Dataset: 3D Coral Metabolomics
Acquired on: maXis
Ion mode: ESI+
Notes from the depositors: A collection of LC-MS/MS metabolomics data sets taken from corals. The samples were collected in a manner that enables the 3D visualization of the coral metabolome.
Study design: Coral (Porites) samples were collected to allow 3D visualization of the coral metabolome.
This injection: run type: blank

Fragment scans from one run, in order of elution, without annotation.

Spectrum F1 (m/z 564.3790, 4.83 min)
109.8901=23.5%
161.9532=34.5%
201.0261=22.7%
222.1118=19.3%
291.1548=21.2%
299.9440=22.0%
311.2159=18.9%
323.1600=20.8%
329.8191=24.6%
337.1076=39.4%
338.1095=19.3%
350.2111=18.9%
365.1425=18.9%
393.0624=21.6%
401.0475=18.6%
406.9287=20.1%
446.8633=23.1%
450.9907=19.3%
461.0338=25.4%
487.3318=27.3%
527.3380=20.8%
564.3807=100.0%

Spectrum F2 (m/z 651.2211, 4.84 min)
175.0352=11.3%
205.0424=11.7%
256.2604=10.5%
311.0090=12.1%
337.1070=100.0%
338.1101=23.4%
358.9247=13.0%
377.8429=8.6%
379.0107=8.9%
390.2811=8.8%
404.9702=13.8%
422.0598=8.6%
434.8019=11.7%
441.2878=12.3%
476.7963=11.3%
483.0365=8.9%
523.7698=12.1%
579.9943=8.6%
585.3155=8.9%
590.3422=9.3%
625.1462=12.5%
632.0138=10.9%

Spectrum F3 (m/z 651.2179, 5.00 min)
135.0006=10.3%
144.9303=8.5%
174.0137=8.9%
225.0425=8.5%
227.1227=9.3%
256.0377=10.9%
306.9593=10.3%
307.0603=9.1%
325.2682=9.1%
337.1050=100.0%
338.1105=25.3%
340.1219=20.7%
350.8586=10.5%
356.9014=12.7%
421.0109=11.1%
425.0216=8.7%
446.8044=9.9%
475.8896=8.9%
492.0032=8.9%
499.0698=9.3%
522.9058=12.7%
612.0843=9.3%

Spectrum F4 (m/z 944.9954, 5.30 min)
157.0777=23.5%
168.0349=22.0%
207.0741=26.0%
223.0905=31.5%
237.1407=24.0%
295.1402=23.0%
321.2297=24.5%
337.1224=41.5%
385.3097=22.0%
423.1958=26.5%
461.0125=22.0%
498.9765=28.5%
568.8273=32.0%
588.8604=28.0%
610.1187=26.0%
645.0988=28.5%
791.8021=26.5%
840.9133=24.0%
846.0687=34.0%
872.1115=25.0%
885.9849=27.5%
945.0081=100.0%

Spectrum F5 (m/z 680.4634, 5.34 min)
168.0428=8.4%
169.0880=8.6%
194.9375=8.8%
207.0799=10.2%
215.0910=12.1%
226.9132=8.8%
234.1900=10.9%
234.9207=11.6%
250.9520=10.2%
251.9859=10.2%
266.9601=9.1%
306.2112=10.5%
337.1129=11.2%
362.7424=11.6%
365.1358=16.2%
370.8206=11.4%
403.4239=11.0%
442.3035=10.0%
500.9785=10.5%
509.9644=12.4%
521.0578=8.4%
680.4617=100.0%

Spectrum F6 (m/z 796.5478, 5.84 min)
118.0914=37.7%
120.1046=41.5%
177.0925=45.2%
186.0705=32.1%
335.1871=33.3%
337.1053=32.7%
350.9739=32.7%
365.1272=35.2%
408.8636=30.8%
445.0287=40.2%
449.2952=32.1%
450.8006=40.9%
493.1854=42.7%
524.8256=34.6%
552.8409=30.2%
553.9772=30.8%
561.2198=31.4%
589.7336=30.2%
637.3820=32.7%
660.4105=39.0%
705.7697=36.5%
796.5471=100.0%

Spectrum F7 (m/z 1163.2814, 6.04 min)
73.8967=7.1%
181.0825=6.3%
225.1198=7.0%
242.2855=100.0%
243.1414=7.4%
243.2898=21.3%
245.0634=5.8%
268.1008=6.4%
299.1077=6.1%
353.0959=6.1%
361.1157=6.4%
365.1038=5.6%
465.2043=5.3%
612.4427=5.6%
696.0283=5.6%
747.8273=5.8%
785.8946=8.8%
833.0511=7.1%
893.0628=5.9%
921.9972=20.8%
923.0204=5.7%
1080.3412=8.0%

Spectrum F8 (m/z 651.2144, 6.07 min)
120.9906=14.8%
123.0833=12.3%
165.0591=13.2%
179.0181=12.8%
214.0454=11.6%
258.9210=11.6%
318.8221=10.9%
326.0967=12.8%
337.1058=100.0%
338.1124=43.0%
340.1327=11.8%
344.9632=11.6%
349.9282=10.9%
425.3615=13.2%
426.2106=10.9%
430.2047=11.8%
467.0799=17.5%
510.0131=13.7%
513.1738=11.4%
551.0615=13.4%
565.0098=12.3%
594.2750=11.6%

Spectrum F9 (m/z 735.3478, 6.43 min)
121.0279=11.8%
123.0416=10.4%
128.9608=14.4%
187.0753=13.4%
242.9306=12.0%
291.2296=10.4%
307.2208=12.0%
321.1385=13.6%
322.7887=11.8%
337.1029=12.4%
343.2159=12.8%
373.2475=12.4%
387.9248=15.2%
402.7494=10.4%
415.0206=11.0%
421.2331=100.0%
422.2350=28.9%
423.2370=14.0%
467.9960=12.0%
534.7775=10.2%
574.1642=10.2%
664.3965=13.4%

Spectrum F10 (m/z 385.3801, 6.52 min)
95.0846=17.5%
121.1109=10.5%
154.0877=10.7%
157.1051=7.8%
164.9314=7.0%
168.0348=9.1%
173.0787=9.1%
175.1456=11.5%
183.2127=11.8%
205.2017=11.8%
210.9564=10.7%
231.0639=7.6%
279.9328=9.3%
313.2036=11.5%
324.3266=100.0%
325.3312=9.7%
326.3336=9.7%
327.1349=8.0%
341.2334=8.2%
359.2710=7.8%
379.1807=13.2%
381.8757=12.4%

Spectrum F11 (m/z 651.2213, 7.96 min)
89.0619=10.7%
163.0656=11.0%
167.0238=11.4%
172.9795=13.2%
181.0854=10.8%
205.0538=11.2%
323.0278=11.0%
337.1041=100.0%
338.1139=31.4%
339.1328=10.5%
346.7934=11.4%
363.0791=9.9%
365.1236=10.7%
367.2042=13.5%
382.9644=11.0%
413.7458=10.1%
414.1664=12.3%
414.9435=10.3%
441.0332=10.5%
444.7857=10.5%
476.4231=9.7%
509.8966=10.8%

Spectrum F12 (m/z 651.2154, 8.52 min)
147.9951=7.7%
162.9946=8.4%
167.0444=10.4%
202.0590=8.4%
220.9019=10.4%
226.8862=11.5%
242.8407=8.3%
268.9741=8.1%
312.0476=10.4%
337.1056=100.0%
337.1480=8.8%
338.1190=14.5%
353.3429=7.9%
355.9445=8.4%
382.7466=7.9%
408.8357=10.1%
420.9008=11.3%
474.0268=9.3%
485.2628=8.4%
586.4559=7.9%
591.0428=11.7%
632.9638=11.3%

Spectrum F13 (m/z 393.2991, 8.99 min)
54.8933=12.4%
54.9729=8.8%
81.0366=16.8%
121.0334=15.6%
134.0162=10.7%
149.0252=100.0%
150.0302=21.4%
153.9567=14.7%
165.1231=15.6%
168.0401=12.4%
184.9064=10.7%
213.0492=11.3%
222.1267=8.4%
222.9184=11.8%
229.0802=12.6%
246.1384=9.2%
254.1392=11.1%
279.1786=9.9%
306.1206=8.4%
343.3409=10.9%
378.2874=6.9%
393.2984=10.5%

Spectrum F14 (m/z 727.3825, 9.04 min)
135.0056=10.4%
180.0731=10.2%
216.1154=10.9%
217.0779=8.9%
218.7505=9.3%
281.8153=9.6%
285.2495=8.6%
286.9508=9.4%
337.1040=100.0%
338.1113=31.2%
345.0337=8.6%
346.7898=9.3%
378.1638=8.8%
383.7975=8.3%
423.1960=8.4%
432.0542=9.9%
452.7699=9.3%
453.8745=11.0%
490.1885=9.3%
498.2267=9.4%
517.4928=8.6%
660.9985=8.1%

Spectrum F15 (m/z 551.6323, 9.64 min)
115.9648=23.9%
124.0712=24.2%
133.9794=41.7%
139.0704=24.2%
149.0562=25.8%
162.9946=23.5%
192.1857=22.7%
209.0727=23.1%
216.9180=46.2%
223.1381=25.8%
261.0494=25.4%
266.1842=25.8%
267.1678=23.5%
283.1684=26.5%
290.9345=28.0%
323.0458=22.4%
337.1079=26.1%
347.1859=23.1%
390.2655=23.1%
423.4699=28.0%
549.2575=24.6%
551.6306=100.0%

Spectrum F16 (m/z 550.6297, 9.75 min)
99.1157=9.9%
135.0469=11.2%
140.0685=11.2%
178.0117=11.2%
189.0161=11.5%
236.1134=12.8%
252.1027=10.3%
256.9101=11.4%
269.0524=13.4%
297.1723=14.8%
313.1407=11.2%
320.8559=10.1%
325.1644=12.8%
335.2165=9.9%
337.0971=16.1%
348.9922=9.9%
371.2187=10.8%
404.6905=10.8%
414.9717=11.4%
449.3040=14.3%
534.1892=10.3%
550.6281=100.0%

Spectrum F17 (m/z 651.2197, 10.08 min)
148.9349=13.8%
158.9619=11.4%
162.9946=11.2%
193.0833=11.4%
212.1073=12.0%
226.9491=10.8%
237.1071=10.8%
242.9367=10.5%
263.1702=10.7%
291.1617=10.7%
322.2888=12.0%
337.1053=100.0%
337.1511=12.7%
338.1117=15.7%
339.1433=17.4%
352.8200=11.8%
372.3608=13.5%
402.7293=12.2%
485.3768=11.8%
526.1839=11.4%
538.2674=11.0%
576.0613=12.9%

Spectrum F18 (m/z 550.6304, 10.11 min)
87.9791=9.2%
124.0801=10.6%
135.0068=20.6%
147.0138=9.8%
166.0978=9.8%
169.1242=9.5%
175.0065=11.4%
181.0816=15.1%
205.0597=9.7%
216.1126=9.8%
223.0937=12.4%
233.0304=20.8%
258.0233=10.3%
262.0140=10.0%
269.9630=9.0%
279.0858=9.2%
298.3552=10.3%
304.9568=9.8%
323.2461=11.9%
368.2070=11.3%
380.1806=9.7%
550.6248=100.0%

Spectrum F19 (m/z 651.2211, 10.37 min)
115.0035=10.6%
120.9863=11.8%
163.0027=10.8%
203.9878=13.5%
205.0510=11.0%
209.0841=10.8%
212.0928=9.8%
216.9226=9.8%
226.9562=10.6%
227.0628=9.8%
242.9429=11.2%
261.0590=10.1%
267.1223=10.3%
303.2650=10.6%
333.1741=11.3%
337.1040=100.0%
338.1079=11.0%
338.1635=10.0%
341.1345=9.8%
341.8879=11.7%
349.0254=11.8%
649.3113=10.1%

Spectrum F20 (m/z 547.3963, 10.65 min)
130.1077=30.6%
133.0881=29.2%
147.0149=28.0%
148.9348=28.8%
168.0452=25.3%
169.0335=25.8%
175.1325=25.8%
182.0844=33.2%
193.0127=100.0%
197.0801=23.6%
208.0592=27.1%
216.9276=27.5%
223.0994=24.0%
226.9546=30.1%
233.0231=30.1%
260.9305=25.3%
267.1352=27.5%
285.0411=28.8%
298.0156=24.5%
305.1378=84.3%
365.2032=24.0%
545.2791=24.9%

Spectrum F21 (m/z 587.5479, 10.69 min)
127.0401=8.9%
176.1387=10.8%
184.8927=10.3%
184.9846=9.5%
194.0943=10.5%
195.1065=8.8%
200.8625=8.8%
251.1374=11.2%
253.1164=10.8%
264.8494=9.5%
270.0997=8.9%
271.2574=8.9%
299.1248=10.5%
304.9771=12.0%
317.9565=9.6%
337.1038=25.3%
356.9348=9.5%
367.2191=9.5%
387.2745=10.7%
477.2430=8.9%
529.2609=9.1%
587.5491=100.0%

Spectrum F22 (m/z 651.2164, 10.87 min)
84.0834=7.9%
135.0052=10.3%
137.0616=8.2%
189.1252=9.0%
209.0840=8.7%
233.0207=9.2%
244.1091=8.1%
283.2886=9.2%
290.1380=10.4%
307.1751=8.2%
312.0333=9.3%
337.1050=100.0%
338.1041=26.9%
343.2523=8.2%
397.2270=11.2%
454.2468=9.6%
460.1591=8.4%
465.2087=9.8%
465.9036=12.6%
505.1987=8.2%
521.2386=8.1%
587.5729=8.4%

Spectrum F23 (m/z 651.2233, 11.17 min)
113.0614=12.9%
129.8451=16.5%
149.0249=14.5%
163.0354=14.3%
165.1054=12.7%
183.0625=14.0%
189.0217=13.1%
223.0820=12.5%
225.0697=12.9%
239.0950=14.5%
271.1206=13.6%
283.2625=15.4%
298.2805=15.1%
317.1816=16.5%
337.1043=100.0%
338.1047=30.3%
368.2226=13.8%
370.1896=13.6%
382.7705=12.9%
476.8665=13.4%
588.6202=12.9%
648.4061=13.1%

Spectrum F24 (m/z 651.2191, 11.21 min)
181.1039=12.6%
182.0897=13.6%
192.0394=12.6%
211.8031=16.2%
223.1022=13.8%
233.0290=12.4%
233.1474=13.8%
243.9381=13.0%
248.0065=15.8%
268.9770=12.8%
271.1788=14.6%
283.2684=13.4%
284.0953=12.4%
311.9173=12.4%
319.2303=13.4%
337.1037=100.0%
338.1064=27.6%
338.1631=12.8%
369.2178=12.6%
432.9961=12.8%
450.9734=13.2%
503.2790=12.6%

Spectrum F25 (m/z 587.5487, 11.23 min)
82.9463=14.4%
100.1136=17.7%
107.9649=15.1%
123.0437=13.4%
147.0135=21.0%
147.0342=13.7%
151.0211=16.0%
199.1338=12.7%
219.0945=18.2%
227.2006=13.4%
235.1277=13.2%
255.2433=14.4%
266.0901=12.7%
296.1588=13.4%
337.0860=15.3%
347.2340=18.2%
381.1227=14.9%
394.9445=13.2%
457.8341=13.4%
458.9491=14.4%
461.2473=17.2%
587.5482=100.0%

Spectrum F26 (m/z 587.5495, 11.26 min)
133.0858=12.4%
133.9862=13.5%
135.0052=13.7%
136.0048=14.6%
187.0343=13.3%
193.0877=14.6%
193.9948=12.4%
209.0782=12.4%
229.0319=12.4%
249.1600=12.9%
252.8826=13.3%
259.1314=12.7%
281.2514=12.7%
301.1396=13.1%
333.0941=14.0%
337.1052=21.5%
341.0425=13.5%
343.2155=14.0%
469.4199=13.3%
519.2609=13.3%
585.4732=12.9%
587.5462=100.0%

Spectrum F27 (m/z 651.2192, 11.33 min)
128.9517=14.5%
133.0880=14.5%
147.0196=26.4%
162.0568=14.0%
165.1076=13.1%
174.9405=16.3%
197.0717=17.7%
220.1460=14.7%
221.1558=15.6%
226.9529=30.3%
230.0076=14.3%
267.1221=14.5%
288.9507=16.6%
291.2110=14.0%
337.0492=13.6%
337.1069=100.0%
338.1668=13.6%
340.0740=15.2%
351.0856=14.7%
369.8522=13.3%
588.3873=15.6%
592.3672=14.7%

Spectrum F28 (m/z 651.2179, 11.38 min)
87.9772=12.7%
99.0819=13.3%
104.0092=15.7%
105.0029=12.2%
107.9675=20.7%
123.0481=16.6%
124.0866=14.2%
133.0904=16.2%
151.1505=14.2%
179.1006=14.8%
203.8940=12.9%
205.0452=15.1%
248.2384=13.5%
269.2503=14.4%
315.0851=20.1%
337.1056=100.0%
338.1087=13.1%
338.1669=13.1%
341.1586=14.2%
385.1847=12.7%
477.8905=13.3%
548.4887=14.4%

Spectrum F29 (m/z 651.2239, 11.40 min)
101.0585=9.8%
167.1060=11.6%
205.9999=12.1%
228.7553=11.6%
246.9842=10.4%
284.9943=13.6%
305.1128=10.8%
312.0475=10.6%
337.1088=100.0%
337.2137=11.4%
338.1103=14.4%
355.3147=10.6%
378.0593=9.9%
445.0079=9.8%
500.9945=11.6%
501.2481=10.8%
525.1765=10.1%
538.2903=10.3%
566.3316=10.4%
581.1103=9.9%
616.6616=10.3%
649.3215=11.9%

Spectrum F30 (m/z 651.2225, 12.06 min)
116.0803=15.6%
158.9647=14.7%
179.0766=13.5%
181.0825=12.7%
184.8441=12.0%
216.9222=27.1%
231.2452=12.7%
282.2808=12.7%
295.1501=11.6%
297.0005=14.2%
307.1192=12.4%
335.1723=11.6%
337.1061=100.0%
338.1089=28.2%
339.1251=12.0%
357.1958=16.7%
372.1685=13.1%
385.1845=12.7%
401.2104=13.3%
470.1952=11.6%
647.3317=12.2%
649.2803=12.0%

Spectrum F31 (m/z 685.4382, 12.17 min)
104.0315=16.3%
149.0828=22.5%
156.0033=18.0%
197.0327=19.2%
211.1008=16.9%
216.9249=24.5%
292.0610=19.4%
329.9958=18.9%
335.2307=16.6%
354.9811=18.9%
360.1418=19.4%
362.0305=17.5%
381.8446=18.0%
389.0801=17.2%
389.9000=18.3%
391.9241=22.3%
410.8515=16.6%
425.0811=17.2%
427.2289=16.6%
473.2953=18.0%
682.4185=20.0%
685.4332=100.0%

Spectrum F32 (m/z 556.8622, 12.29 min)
107.9709=30.2%
120.0980=30.7%
133.0100=37.3%
162.0534=37.7%
177.0977=30.7%
191.9017=28.3%
205.0992=29.7%
216.9241=64.6%
226.9530=100.0%
239.0913=29.2%
242.2929=34.4%
253.1386=28.3%
275.0882=28.3%
285.0343=29.2%
290.7544=31.1%
320.0833=31.6%
329.1188=31.6%
354.0303=29.7%
369.1185=37.7%
424.3043=33.0%
490.3242=29.7%
554.5057=33.5%

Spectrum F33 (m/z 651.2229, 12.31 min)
123.0437=16.8%
123.9450=16.1%
152.0071=15.9%
162.9945=14.5%
191.0739=14.0%
226.9519=14.3%
229.0681=15.9%
238.1059=13.3%
259.0555=13.1%
280.1225=13.5%
283.2519=12.9%
309.2656=16.6%
315.2475=20.8%
329.0974=14.7%
336.9435=12.9%
337.1042=100.0%
338.1087=48.1%
340.1255=13.8%
353.1895=12.6%
359.1468=12.9%
397.1914=15.9%
649.4052=12.9%

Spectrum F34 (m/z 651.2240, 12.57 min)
105.0091=12.9%
125.0852=12.9%
134.0163=13.6%
140.0803=13.1%
175.1248=14.7%
205.1166=14.7%
226.9520=29.2%
227.9535=14.7%
233.0173=15.4%
237.1103=14.3%
246.9438=13.3%
254.0475=16.1%
283.0883=14.0%
317.1672=13.3%
323.1782=13.1%
334.1147=16.6%
337.1064=100.0%
338.1009=27.6%
345.1483=13.1%
347.9421=14.7%
365.1353=14.0%
379.9055=13.6%

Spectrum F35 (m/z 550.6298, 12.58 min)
90.9800=12.4%
95.0479=10.7%
115.0803=10.3%
124.9718=8.9%
132.9896=8.6%
135.0030=10.3%
148.0846=9.9%
158.9644=15.1%
167.0444=9.6%
206.9026=9.4%
218.9181=13.6%
221.0881=10.7%
221.1176=10.1%
224.0864=8.7%
237.1255=8.7%
278.8798=9.7%
337.0131=8.9%
372.0847=9.1%
445.9772=9.0%
447.3426=8.9%
481.0553=8.7%
550.6281=100.0%

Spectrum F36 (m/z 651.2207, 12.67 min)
135.0052=14.4%
176.0703=14.7%
181.0881=15.3%
216.9277=20.5%
218.9180=12.4%
226.9518=13.3%
239.0947=12.6%
239.1285=14.4%
242.9553=23.9%
254.0569=12.4%
270.9762=21.9%
310.8723=13.1%
324.8919=15.3%
332.9673=12.9%
337.1051=100.0%
337.1663=14.9%
337.2174=12.9%
338.1081=25.7%
377.2173=13.8%
382.9061=15.6%
414.0855=15.8%
648.4243=23.7%

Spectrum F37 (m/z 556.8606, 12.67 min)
87.0493=45.2%
119.0677=37.6%
138.9087=43.3%
191.0300=38.8%
195.1095=63.0%
195.2122=38.8%
198.0861=44.6%
200.9554=36.9%
216.9203=100.0%
218.9220=77.7%
219.0975=36.9%
226.9521=73.2%
227.9555=59.2%
233.0252=43.3%
237.1499=37.6%
271.0810=42.7%
299.0737=39.5%
301.2778=40.1%
302.0201=43.3%
337.1188=36.9%
437.2260=38.8%
555.3189=49.0%

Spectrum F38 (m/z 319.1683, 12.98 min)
105.0030=11.8%
107.0869=11.6%
143.0389=9.9%
172.0919=11.2%
191.0301=11.4%
201.1249=9.9%
213.1147=32.9%
214.1562=10.1%
223.1056=10.9%
225.1292=10.7%
226.0935=15.5%
230.0712=14.3%
236.1043=13.2%
237.1123=11.6%
238.1113=27.5%
251.1302=10.7%
261.1087=16.9%
262.1363=12.4%
264.1225=17.6%
275.1249=10.9%
278.1451=38.6%
319.1707=100.0%

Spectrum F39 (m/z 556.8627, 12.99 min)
89.0676=35.0%
97.0663=33.5%
101.0726=36.0%
117.0592=31.5%
141.1717=39.9%
147.0126=48.3%
151.1067=33.5%
183.9644=37.4%
192.7870=28.6%
200.9502=31.0%
216.9254=100.0%
223.0937=34.0%
226.9515=97.6%
227.0181=30.1%
227.9535=28.6%
242.2888=63.0%
278.9197=30.1%
284.9104=33.0%
294.9424=34.0%
300.0027=35.5%
309.1296=33.0%
486.9856=30.5%

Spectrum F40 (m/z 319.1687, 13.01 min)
91.0520=7.6%
107.0662=6.5%
125.0984=8.8%
134.0254=8.6%
148.9251=6.6%
165.0796=7.5%
166.1181=8.3%
175.0983=9.4%
186.0244=7.2%
192.0864=10.6%
202.0957=7.3%
206.1083=7.9%
213.1156=26.7%
214.1164=13.5%
237.1177=6.8%
244.0812=6.6%
250.0992=7.5%
263.1959=9.4%
278.1389=26.2%
279.1519=9.7%
300.1746=8.1%
319.1672=100.0%

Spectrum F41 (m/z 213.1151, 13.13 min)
80.0501=9.6%
104.0491=10.5%
107.0704=8.2%
130.0716=9.2%
131.0666=14.5%
132.0651=8.3%
133.0401=8.3%
133.0702=8.7%
135.0505=8.4%
145.0794=17.0%
146.0883=15.3%
147.0656=8.4%
171.0769=10.3%
172.0901=8.4%
173.0959=16.6%
174.1011=13.7%
174.1187=8.6%
192.0783=8.6%
198.0932=9.4%
201.0770=8.4%
211.0975=10.9%
213.1150=100.0%

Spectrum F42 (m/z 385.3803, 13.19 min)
85.0999=10.2%
95.0885=8.1%
111.0370=10.8%
147.0606=10.8%
153.9395=9.4%
157.0876=11.5%
187.0261=8.8%
208.0992=10.4%
214.8837=9.5%
217.1623=8.3%
218.9237=8.8%
227.1016=9.0%
300.1297=13.4%
302.1322=8.1%
319.1629=11.3%
324.3264=100.0%
324.4046=9.4%
325.3304=35.0%
326.3284=8.8%
329.1441=9.5%
335.2234=8.8%
336.2650=10.6%

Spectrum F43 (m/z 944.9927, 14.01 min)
233.0865=22.3%
251.1278=19.7%
337.1073=25.5%
365.1306=35.6%
384.1862=22.3%
490.7290=22.3%
555.0250=17.0%
595.8309=26.1%
612.8261=24.5%
626.8064=30.3%
648.7431=23.9%
671.8091=33.0%
680.7417=18.1%
711.8124=25.5%
755.7842=18.6%
765.1359=18.6%
785.0974=18.1%
821.4730=17.0%
832.9990=22.3%
886.6996=17.6%
922.6970=17.6%
944.9948=100.0%
